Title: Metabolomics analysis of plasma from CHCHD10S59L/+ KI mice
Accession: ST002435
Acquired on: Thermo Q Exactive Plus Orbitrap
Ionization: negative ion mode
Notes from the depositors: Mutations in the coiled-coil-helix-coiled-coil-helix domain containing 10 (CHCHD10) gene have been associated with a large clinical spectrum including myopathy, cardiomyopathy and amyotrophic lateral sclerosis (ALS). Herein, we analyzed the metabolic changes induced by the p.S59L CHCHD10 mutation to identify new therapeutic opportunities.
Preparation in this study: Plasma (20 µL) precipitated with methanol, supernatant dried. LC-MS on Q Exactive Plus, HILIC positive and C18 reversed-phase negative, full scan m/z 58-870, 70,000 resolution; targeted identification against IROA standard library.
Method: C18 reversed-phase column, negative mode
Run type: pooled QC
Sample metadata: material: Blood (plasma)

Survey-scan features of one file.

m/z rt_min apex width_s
98.906 0.02 5.5e5 1
424.784 0.02 5.3e5 2
264.874 0.02 2.3e5 2
100.904 0.02 2.1e5 1
176.857 0.02 2.0e5 2
292.869 0.02 1.6e5 3
408.789 0.02 1.0e6 2
334.864 0.02 1.0e6 3
335.862 0.02 8.4e5 2
554.719 0.02 8.1e5 2
262.859 0.02 6.2e5 2
298.835 0.02 6.2e5 5
498.784 0.02 5.8e5 2
453.787 0.02 5.2e5 5
306.869 0.02 5.1e5 2
321.872 0.02 5.1e5 6
349.867 0.02 4.5e5 5
386.842 0.02 3.0e5 5
280.869 0.02 2.8e5 2
340.854 0.02 2.8e5 6
480.794 0.02 2.4e5 2
421.797 0.02 2.3e5 2
340.836 0.02 2.2e5 4
300.832 0.02 2.0e5 5
406.794 0.02 1.9e5 2
252.830 0.02 1.8e5 5
146.923 0.02 1.8e5 7
324.835 0.02 1.8e5 5
398.760 0.02 1.8e5 2
250.858 0.02 1.6e5 3
192.932 0.02 1.6e5 3
472.761 0.02 1.6e5 2
362.784 0.03 1.6e5 5
362.876 0.04 2.2e5 23
160.841 0.12 5.5e5 14
162.838 0.14 5.6e5 13
164.835 0.14 1.9e5 13
136.871 0.18 1.7e5 17
168.835 0.19 2.9e5 17
170.832 0.21 4.4e5 18
146.923 0.22 1.6e5 6
172.829 0.25 2.3e5 15
290.854 0.29 3.2e5 11
117.918 0.32 2.6e5 2
173.925 0.32 6.1e5 9
163.897 0.32 1.7e5 7
306.859 0.35 1.7e5 23
162.893 0.36 5.1e5 26
113.925 0.37 7.6e5 4
192.928 0.37 4.9e5 29
145.923 0.37 2.5e5 7
100.925 0.37 2.5e5 6
159.893 0.38 3.3e5 13
257.857 0.38 2.7e5 22
160.892 0.38 3.4e5 26
116.914 0.40 1.8e5 3
117.918 0.40 3.9e5 5
100.925 0.40 1.8e5 1
135.894 0.41 1.6e5 21
136.891 0.42 3.7e5 22
207.836 0.43 1.9e5 24
199.850 0.43 1.9e5 19
116.914 0.46 1.8e5 2
145.923 0.47 2.8e5 7
190.888 0.47 1.6e5 24
158.892 0.50 1.8e5 25
237.930 0.51 2.3e5 20
156.894 0.51 3.0e5 25
203.845 0.51 1.7e5 18
216.853 0.51 4.8e5 20
100.925 0.52 2.4e5 11
100.932 0.52 1.7e5 16
420.842 0.52 1.9e5 15
259.856 0.53 4.8e5 18
218.853 0.53 3.1e5 17
356.831 0.53 2.9e5 16
208.935 0.53 2.4e5 20
205.839 0.53 2.1e5 25
200.858 0.53 2.1e5 17
164.895 0.53 2.0e5 25
173.870 0.53 1.9e5 16
467.712 0.53 1.6e5 12
209.935 0.53 1.6e5 19
163.941 0.53 6.2e5 22
262.851 0.53 5.5e5 18
113.925 0.54 8.9e5 16
311.852 0.54 4.1e5 19
376.784 0.54 2.0e5 14
145.923 0.54 3.1e5 9
287.776 0.54 2.9e5 16
257.914 0.54 2.5e5 20
378.779 0.55 9.6e5 16
233.947 0.55 2.3e5 21
189.850 0.56 5.2e5 19
315.864 0.56 2.1e5 22
191.846 0.56 1.8e5 20
233.856 0.56 3.7e5 17
233.931 0.57 7.1e5 22
179.936 0.57 6.5e5 21
285.909 0.57 3.1e5 23
353.856 0.57 2.9e5 17
348.860 0.57 2.9e5 23
309.857 0.57 1.0e6 19
381.787 0.57 2.5e5 18
187.850 0.57 1.8e5 19
278.854 0.57 7.1e5 17
413.792 0.57 2.2e5 14
241.883 0.57 1.9e5 20
305.968 0.57 1.9e5 21
87.007 0.58 4.8e5 16
118.932 0.58 4.3e5 19
205.861 0.58 2.7e5 18
311.834 0.58 2.6e5 17
251.822 0.58 2.4e5 18
342.825 0.59 3.0e5 18
161.893 0.59 2.0e5 27
395.781 0.59 1.6e5 12
324.859 0.59 5.7e5 17
379.778 0.59 1.7e5 14
205.935 0.60 5.3e5 22
239.903 0.60 8.1e5 21
146.923 0.60 3.7e5 23
217.861 0.60 3.6e5 18
500.785 0.60 3.0e5 17
469.782 0.60 2.0e5 16
161.925 0.60 2.0e5 19
100.932 0.60 1.8e5 1
350.859 0.61 4.7e5 18
329.839 0.61 2.0e5 19
224.861 0.61 1.8e5 19
441.787 0.61 1.6e5 16
194.924 0.61 2.1e5 29
117.924 0.62 1.8e5 5
100.925 0.62 2.5e5 4
114.987 0.63 4.5e5 1
466.834 0.63 2.9e5 3
347.837 0.63 2.6e5 3
439.815 0.63 1.9e5 3
482.812 0.64 4.6e5 2
391.810 0.64 4.4e5 2
363.815 0.64 2.6e5 2
508.737 0.64 1.9e5 3
318.817 0.64 1.7e5 2
200.880 0.64 4.6e5 3
148.949 0.64 3.9e5 3
273.911 0.64 1.5e5 3
230.909 0.65 1.1e6 3
612.770 0.65 1.8e5 2
596.793 0.65 1.6e5 2
535.823 0.65 7.9e5 2
330.839 0.65 7.9e5 2
322.887 0.65 7.3e5 3
314.862 0.65 6.2e5 2
360.867 0.65 4.9e5 2
389.887 0.65 4.5e5 2
519.845 0.65 4.2e5 2
320.887 0.65 3.4e5 3
438.864 0.65 3.3e5 2
665.781 0.65 2.9e5 2
166.924 0.65 2.9e5 3
247.886 0.65 2.8e5 2
324.883 0.65 2.7e5 2
408.865 0.65 2.1e5 2
649.803 0.65 2.1e5 2
387.941 0.65 2.1e5 1
376.845 0.65 2.0e5 2
344.889 0.65 1.9e5 2
428.843 0.65 1.9e5 2
431.789 0.65 1.9e5 2
296.882 0.65 1.7e5 2
164.926 0.66 1.0e6 3
532.875 0.66 9.6e5 1
564.830 0.66 7.6e5 1
278.908 0.66 6.8e5 2
308.907 0.66 5.8e5 2
551.800 0.66 5.6e5 2
386.940 0.66 4.4e5 2
444.820 0.66 4.0e5 2
218.982 0.66 3.8e5 3
184.903 0.66 3.5e5 3
292.930 0.66 3.4e5 2
516.898 0.66 3.3e5 2
678.811 0.66 3.0e5 1
131.983 0.66 2.9e5 3
681.758 0.66 2.6e5 1
460.798 0.66 2.6e5 2
452.845 0.66 2.6e5 2
422.887 0.66 2.2e5 2
388.937 0.66 2.1e5 2
662.834 0.66 1.8e5 1
694.789 0.66 1.6e5 1
215.868 0.66 8.1e5 3
114.987 0.66 7.9e5 2
118.965 0.66 5.8e5 4
262.930 0.66 5.0e5 2
244.964 0.66 3.2e5 2
157.862 0.66 2.4e5 4
502.860 0.66 8.9e5 1
470.905 0.66 7.5e5 1
178.948 0.66 7.0e5 3
